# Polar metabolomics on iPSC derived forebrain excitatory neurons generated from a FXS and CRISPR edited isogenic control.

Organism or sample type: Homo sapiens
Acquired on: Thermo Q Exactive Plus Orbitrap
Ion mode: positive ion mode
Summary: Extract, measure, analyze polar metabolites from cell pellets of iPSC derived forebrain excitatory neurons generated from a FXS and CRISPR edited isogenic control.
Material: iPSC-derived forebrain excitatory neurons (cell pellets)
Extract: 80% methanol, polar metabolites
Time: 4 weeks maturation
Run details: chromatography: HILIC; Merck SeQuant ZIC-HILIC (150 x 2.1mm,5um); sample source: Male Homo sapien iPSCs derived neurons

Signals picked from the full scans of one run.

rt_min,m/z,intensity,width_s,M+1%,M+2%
8.17,115.050,9.9e4,16,-,-
8.17,152.071,6.2e4,91,-,-
8.17,138.055,5.4e4,110,-,-
8.17,87.079,4.1e4,10,-,-
8.19,136.048,3.2e5,16,-,-
8.19,159.149,2.7e5,19,-,-
8.19,221.186,1.2e5,16,-,-
8.19,142.123,8.8e4,26,-,-
8.19,170.033,5.7e4,12,-,-
8.19,240.099,5.2e4,9,-,-
8.19,195.113,5.2e4,36,-,-
8.19,156.102,4.2e4,20,-,-
8.19,168.113,4.1e4,19,-,-
8.19,164.092,3.1e4,13,-,-
8.22,132.093,1.8e5,7,-,-
8.22,132.085,1.3e5,13,-,-
8.22,132.028,1.2e5,14,-,-
8.22,104.104,1.1e5,10,-,-
8.22,210.055,7.8e4,9,-,-
8.22,103.087,7.3e4,27,-,-
8.22,159.076,7.0e4,35,-,-
8.22,165.102,5.5e4,49,-,-
8.22,142.098,5.0e4,9,-,-
8.22,146.165,4.6e4,45,-,-
8.22,109.101,4.4e4,51,-,-
8.22,201.160,4.3e4,51,-,-
8.22,302.073,4.2e4,7,-,-
8.22,194.129,4.1e4,12,-,-
8.22,227.102,4.0e4,17,-,-
8.24,194.077,1.2e5,10,-,-
8.24,405.199,8.8e4,39,-,-
8.24,131.082,6.2e4,26,-,-
8.24,134.019,5.9e4,7,-,-
8.24,144.138,5.0e4,14,-,-
8.24,181.028,4.7e4,13,-,-
8.24,166.123,4.5e4,98,-,-
8.24,115.095,4.4e4,17,-,-
8.24,174.149,3.4e4,9,-,-
8.27,148.043,1.9e5,13,-,-
8.27,124.041,1.2e5,19,-,-
8.27,110.060,1.0e5,58,-,-
8.27,165.051,6.0e4,19,-,-
8.27,370.052,4.8e4,10,-,-
8.29,126.055,1.9e5,43,-,-
8.29,144.993,5.1e4,13,-,-
8.29,140.002,5.0e4,12,-,-
8.29,111.044,3.9e4,16,-,-
8.31,348.070,3.2e5,13,-,-
8.31,229.118,1.9e5,14,-,-
8.31,132.121,1.2e5,19,-,-
8.31,448.143,7.4e4,7,-,-
8.31,144.927,5.4e4,29,-,-
8.31,237.164,3.6e4,30,-,-
8.31,156.981,3.5e4,7,-,-
8.31,245.149,3.5e4,10,-,-
8.34,296.113,2.5e5,25,-,-
8.34,147.069,9.3e4,13,-,-
8.34,210.197,7.0e4,29,-,-
8.34,166.064,4.9e4,36,-,-
8.34,126.103,4.8e4,20,-,-
8.34,388.342,4.7e4,39,-,-
8.34,211.108,4.6e4,9,-,-
8.34,150.128,3.7e4,14,-,-
8.34,141.139,2.7e4,13,-,-
8.36,130.045,1.9e5,14,-,-
8.36,154.087,1.1e5,14,-,-
8.36,210.072,1.0e5,19,-,-
8.36,85.029,7.9e4,19,-,-
8.36,315.115,6.7e4,10,-,-
8.36,337.097,6.7e4,12,-,-
8.36,225.054,6.1e4,10,-,-
8.36,524.058,3.7e4,9,-,-
8.39,148.073,2.5e5,12,-,-
8.39,686.098,1.9e5,14,30,-
8.39,93.045,1.3e5,17,-,-
8.39,402.128,1.3e5,13,-,-
8.39,331.092,7.0e4,10,-,-
8.39,353.074,6.8e4,10,-,-
8.39,112.040,5.4e4,25,-,-
8.39,73.790,5.0e4,7,-,-
8.39,149.096,4.2e4,7,-,-
8.39,83.086,4.0e4,28,-,-
8.39,207.014,4.0e4,9,-,-
8.39,338.036,3.7e4,9,-,-
8.39,147.018,3.3e4,7,-,-
8.41,126.022,4.2e5,13,-,-
8.41,152.032,3.4e5,13,-,-
8.41,332.561,2.7e5,13,25,-
8.41,213.022,7.1e4,13,-,-
8.41,259.190,6.2e4,46,-,-
8.41,428.036,4.7e4,6,-,-
8.41,138.091,4.2e4,41,-,-
8.41,358.164,3.7e4,6,-,-
8.41,164.107,3.6e4,16,-,-
8.41,228.196,3.4e4,26,-,-
8.41,186.076,3.3e4,7,-,-
8.43,111.092,3.5e5,100,-,-
8.43,169.986,1.7e5,14,-,-
8.43,251.054,1.1e5,40,-,-
8.43,226.050,9.9e4,16,-,-
8.43,185.032,9.7e4,12,-,-
8.43,542.068,8.0e4,13,-,-
8.43,359.091,7.5e4,12,-,-
8.43,148.004,6.4e4,10,-,-
8.43,708.079,6.4e4,10,-,-
8.43,156.083,6.3e4,14,-,-
8.43,212.105,5.7e4,17,-,-
8.43,150.103,4.5e4,20,-,-
8.43,582.273,3.9e4,10,-,-
8.43,150.091,3.8e4,33,-,-
8.43,158.117,3.3e4,32,-,-
8.43,95.086,3.1e4,26,-,-
8.43,128.107,3.1e4,17,-,-
8.43,137.107,3.0e4,19,-,-
8.43,246.022,3.0e4,6,-,-
8.46,189.123,1.6e5,14,-,-
8.46,138.103,7.2e4,79,-,-
8.46,105.066,7.1e4,36,-,-
8.46,167.093,4.2e4,16,-,-
8.46,133.101,3.9e4,36,-,-
8.46,367.164,3.5e4,10,-,-
8.46,731.163,3.0e4,15,-,-
8.48,158.986,8.4e4,52,-,-
8.48,297.116,5.3e4,17,-,-
8.48,180.044,5.1e4,56,-,-
8.48,115.964,4.8e4,41,-,-
8.48,199.108,3.0e4,25,-,-
8.48,107.049,2.8e4,19,-,-
8.51,209.038,8.9e4,17,-,-
8.51,181.097,6.8e4,30,-,-
8.51,156.981,5.4e4,20,-,-
8.51,198.124,4.3e4,16,-,-
8.51,137.071,4.0e4,45,-,-
8.51,251.097,3.9e4,9,-,-
8.51,183.113,3.8e4,13,-,-
8.51,170.117,3.4e4,19,-,-
8.51,208.170,3.2e4,16,-,-
8.51,134.096,3.1e4,7,-,-
8.51,405.112,3.0e4,10,-,-
8.51,123.067,3.0e4,16,-,-
8.53,177.025,1.7e5,13,-,-
8.53,142.134,1.3e5,64,-,-
8.53,387.087,7.1e4,10,-,-
8.53,155.043,7.0e4,22,-,-
8.53,111.068,4.4e4,19,-,-
8.53,97.029,4.4e4,13,-,-
8.53,145.050,3.8e4,10,-,-
8.56,381.079,1.9e5,20,-,-
8.56,87.056,1.5e5,16,-,-
8.56,118.081,7.4e4,16,-,-
8.56,122.006,5.1e4,17,-,-
8.56,261.144,4.2e4,12,-,-
8.56,116.034,4.2e4,9,-,-
8.56,127.039,3.9e4,10,-,-
8.56,186.944,3.8e4,9,-,-
8.58,473.120,1.1e5,13,-,-
8.58,142.061,5.3e4,16,-,-
8.58,144.138,3.9e4,13,-,-
8.58,100.051,3.8e4,17,-,-
8.58,116.062,3.7e4,9,-,-
8.58,212.033,3.6e4,12,-,-
8.58,149.071,3.6e4,28,-,-
8.58,172.169,3.4e4,29,-,-
8.58,119.118,3.4e4,10,-,-
8.58,136.950,3.4e4,9,-,-
8.58,194.137,3.2e4,9,-,-
8.58,199.015,3.2e4,15,-,-
8.58,251.989,3.0e4,7,-,-
8.58,254.175,2.8e4,6,-,-
8.58,600.283,2.6e4,13,-,-
8.60,89.108,9.6e4,68,-,-
8.60,212.053,7.0e4,12,-,-
8.60,209.033,6.9e4,45,-,-
8.60,172.060,6.8e4,16,-,-
8.60,360.150,6.0e4,16,-,-
8.60,137.984,5.8e4,13,-,-
8.60,178.144,5.2e4,20,-,-
8.60,174.149,4.0e4,19,-,-
8.60,164.082,3.9e4,15,-,-
8.60,202.922,3.9e4,10,-,-
8.60,96.958,3.7e4,13,-,-
8.60,388.181,3.7e4,7,-,-
8.60,175.098,3.7e4,12,-,-
8.60,214.082,3.7e4,30,-,-
8.60,123.092,3.6e4,13,-,-
8.60,339.264,3.3e4,20,-,-
8.60,101.116,3.1e4,22,-,-
8.60,120.972,3.0e4,9,-,-
8.60,246.181,2.8e4,10,-,-
8.63,144.982,3.7e5,141,-,-
8.63,128.954,3.6e5,16,-,-
8.63,190.071,3.1e5,10,-,-
8.63,112.051,1.2e5,30,-,-
8.63,200.041,6.8e4,20,-,-
8.63,167.118,6.0e4,58,-,-
8.63,148.087,4.3e4,39,-,-
8.63,118.093,4.2e4,17,-,-
8.63,226.082,3.8e4,13,-,-
8.63,343.164,3.5e4,13,-,-
8.65,153.066,5.4e4,111,-,-
8.65,140.021,2.9e4,13,-,-
8.68,232.040,7.7e4,42,-,-
8.68,253.023,5.2e4,33,-,-
8.68,361.183,4.8e4,12,-,-
8.68,129.139,4.7e4,29,-,-
8.68,257.148,4.3e4,16,-,-
8.68,225.016,3.7e4,25,-,-
8.68,142.948,3.4e4,12,-,-
8.68,178.035,3.4e4,9,-,-
8.70,156.042,1.9e5,61,-,-
8.70,203.223,1.5e5,58,-,-
8.70,180.062,7.9e4,9,-,-
8.70,271.021,7.4e4,6,-,-
8.70,374.036,5.4e4,7,-,-
8.70,255.043,4.5e4,6,-,-
8.70,183.160,3.8e4,9,-,-
8.73,150.014,3.0e5,10,-,-
8.73,352.055,8.9e4,12,-,-
8.73,214.006,6.7e4,10,-,-
8.73,313.031,6.1e4,7,-,-
8.73,82.066,4.5e4,46,-,-
8.75,128.071,4.3e5,25,7,-
8.75,330.073,3.8e5,14,12,-
8.75,80.050,1.9e5,22,-,-
8.75,297.054,8.2e4,6,-,-
8.75,156.096,5.4e4,14,-,-
8.75,156.057,4.6e4,10,-,-
8.75,118.074,4.0e4,10,-,-
8.75,271.132,3.9e4,14,-,-
8.75,142.098,3.6e4,13,-,-
8.77,192.024,4.3e5,13,-,-
8.77,227.034,1.2e5,13,-,-
8.77,275.072,1.1e5,12,-,-
8.77,252.048,1.1e5,19,-,-
8.77,291.050,8.8e4,7,-,-
8.77,148.053,8.4e4,9,-,-
8.77,315.158,7.7e4,12,-,-
8.77,355.042,6.4e4,9,-,-
8.77,193.095,5.8e4,10,-,-
8.77,104.037,4.9e4,56,-,-
8.77,446.168,4.2e4,16,-,-
8.77,140.986,3.4e4,10,-,-
8.80,333.060,1.5e5,11,-,-
8.80,104.067,1.0e5,10,-,-
8.80,212.105,9.0e4,17,-,-
8.80,339.065,8.1e4,11,-,-
8.80,111.069,7.9e4,17,-,-
8.80,82.053,6.8e4,17,-,-
8.80,203.114,6.5e4,10,-,-
8.80,139.050,6.0e4,78,-,-
8.80,177.139,3.8e4,30,-,-
8.80,182.024,3.8e4,9,-,-
8.80,288.191,2.6e4,10,-,-
8.82,157.074,2.8e5,13,-,-
8.82,245.074,2.6e5,12,-,-
8.82,260.027,1.8e5,10,-,-
8.82,317.083,1.7e5,11,-,-
8.82,170.042,1.5e5,9,-,-
8.82,383.038,7.9e4,10,-,-
8.82,384.114,5.9e4,9,-,-
8.82,244.165,5.6e4,7,-,-
8.82,226.038,5.3e4,7,-,-
8.82,236.164,4.8e4,20,-,-
8.82,269.211,4.0e4,17,-,-
8.82,215.158,3.9e4,38,-,-
8.82,105.070,3.0e4,17,-,-
8.85,76.040,2.8e5,13,-,-
8.85,93.045,2.5e5,17,-,-
8.85,328.111,2.1e5,10,-,-
8.85,345.078,1.6e5,10,-,-
8.85,361.056,1.2e5,13,-,-
8.85,198.053,1.1e5,13,-,-
8.85,417.049,1.1e5,9,-,-
8.85,367.059,1.0e5,13,-,-
8.85,411.032,9.2e4,9,-,-
8.85,395.054,8.3e4,7,-,-
8.85,195.003,7.8e4,9,-,-
8.85,220.040,7.6e4,32,-,-
8.85,111.044,4.1e4,14,-,-
8.87,171.076,3.6e5,10,-,-
8.87,250.093,3.0e5,36,-,-
8.87,158.045,2.9e5,13,-,-
8.87,118.061,2.7e5,13,-,-
8.87,131.034,1.4e5,10,-,-
8.87,85.029,1.3e5,11,-,-
8.87,266.123,1.3e5,13,-,-
8.87,214.099,1.3e5,29,-,-
8.87,245.113,1.2e5,11,-,-
8.87,208.064,1.1e5,9,-,-
8.87,118.082,9.3e4,32,-,-
8.87,272.171,7.3e4,19,-,-
8.87,389.052,7.3e4,13,-,-
8.87,175.119,7.2e4,11,-,-
8.87,246.156,6.7e4,9,-,-
8.87,340.027,6.3e4,11,-,-
8.87,101.060,4.7e4,30,-,-
8.87,351.033,4.1e4,7,-,-
8.89,249.108,2.0e5,13,-,-
8.89,73.085,5.3e4,40,-,-
8.92,421.111,1.7e5,7,-,-
8.92,298.097,1.2e5,14,-,-
8.92,381.091,7.3e4,10,-,-
8.92,443.093,6.2e4,10,-,-
8.94,222.029,4.2e5,22,-,-
8.94,381.103,3.4e5,10,-,-
8.94,403.085,3.1e5,9,41,-
8.94,284.032,2.6e5,26,-,-
8.94,397.068,7.6e4,7,-,-
8.94,156.102,6.3e4,24,-,-
8.94,170.118,4.9e4,17,-,-
8.94,156.981,4.7e4,10,-,-
8.96,184.050,3.2e5,16,-,-
8.96,353.096,1.0e5,9,-,-
8.96,99.092,9.1e4,22,-,-
8.96,369.072,6.4e4,10,-,-
8.96,133.076,6.1e4,36,-,-
8.96,141.983,5.4e4,16,-,-
8.96,403.073,5.3e4,7,-,-
8.99,98.985,3.8e5,16,-,-
8.99,179.154,1.8e5,20,-,-
8.99,176.103,1.4e5,11,-,-
8.99,473.138,1.2e5,16,-,-
8.99,297.588,1.1e5,13,-,-
9.01,159.076,1.4e5,14,-,-
9.01,74.024,1.3e5,10,-,-
9.01,166.026,1.2e5,13,-,-
9.01,263.049,1.0e5,17,-,-
9.01,572.187,9.6e4,12,-,-
9.01,185.294,5.8e4,10,-,-
9.01,80.973,4.1e4,12,-,-
9.04,378.124,1.4e5,14,-,-
9.04,386.113,1.1e5,10,-,-
9.04,140.011,1.1e5,19,-,-
9.04,582.210,7.8e4,11,-,-
9.04,71.073,4.7e4,20,-,-
9.06,578.227,4.4e5,13,23,-
9.06,550.205,3.9e5,10,19,-
9.06,184.087,3.2e5,17,-,-
9.06,294.579,1.4e5,10,-,-
9.06,355.057,1.2e5,10,-,-
9.06,305.570,9.5e4,14,-,-
9.06,206.066,8.1e4,29,-,-
9.06,375.090,6.4e4,16,-,-
9.06,207.107,6.4e4,9,-,-
9.08,361.074,2.0e5,14,-,-
9.08,146.982,1.2e5,19,-,-
9.08,187.081,1.2e5,14,-,-
9.08,286.591,9.7e4,14,-,-
9.08,373.030,8.1e4,13,-,-
9.08,187.001,7.0e4,16,-,-
9.08,171.153,6.9e4,7,-,-
9.08,163.080,5.7e4,16,-,-
9.08,169.142,5.2e4,17,-,-
9.11,178.009,2.3e5,16,-,-
9.11,449.088,1.8e5,19,-,-
9.11,339.080,1.5e5,10,-,-
9.11,116.034,1.2e5,14,-,-
9.11,308.579,1.1e5,16,-,-
9.11,184.096,1.1e5,7,-,-
9.11,155.118,9.7e4,33,-,-
9.11,212.105,8.6e4,25,-,-
9.11,213.018,6.9e4,10,-,-
9.11,146.165,4.5e4,30,-,-
9.11,108.081,4.2e4,14,-,-
9.13,184.100,3.1e5,16,-,-
9.13,183.995,1.0e5,16,-,-
9.13,600.209,9.6e4,13,-,-
9.13,118.090,7.5e4,26,-,-
9.13,209.033,7.2e4,28,-,-
9.13,383.056,6.7e4,12,-,-
9.13,220.097,5.8e4,12,-,-
9.16,114.066,3.5e5,7,-,-
9.16,628.231,9.5e4,9,-,-
9.16,203.047,7.0e4,6,-,-
9.16,221.186,6.4e4,44,-,-
9.16,423.183,6.1e4,14,-,-
9.16,433.116,5.7e4,12,-,-
9.16,216.067,5.4e4,36,-,-
9.16,170.081,4.3e4,13,-,-
9.16,131.082,3.1e4,87,-,-
9.18,212.084,8.5e4,23,-,-
9.18,120.056,4.6e4,65,-,-
9.18,149.082,3.2e4,16,-,-
9.20,228.037,1.9e5,23,-,-
9.20,120.102,1.5e5,7,-,-
9.20,84.081,1.4e5,14,-,-
9.20,495.120,1.1e5,9,-,-
9.20,461.138,7.8e4,17,-,-
9.20,237.196,4.8e4,64,-,-
9.20,260.076,4.6e4,12,-,-
9.20,300.195,4.4e4,25,-,-
9.20,150.027,4.2e4,76,-,-
9.20,213.123,3.8e4,76,-,-
9.20,105.074,3.7e4,125,-,-
9.20,202.108,3.4e4,10,-,-
9.20,111.044,3.4e4,17,-,-
9.20,208.170,3.2e4,80,-,-
9.20,118.081,3.1e4,12,-,-
9.20,124.112,2.7e4,10,-,-
9.23,296.097,2.8e5,12,-,-
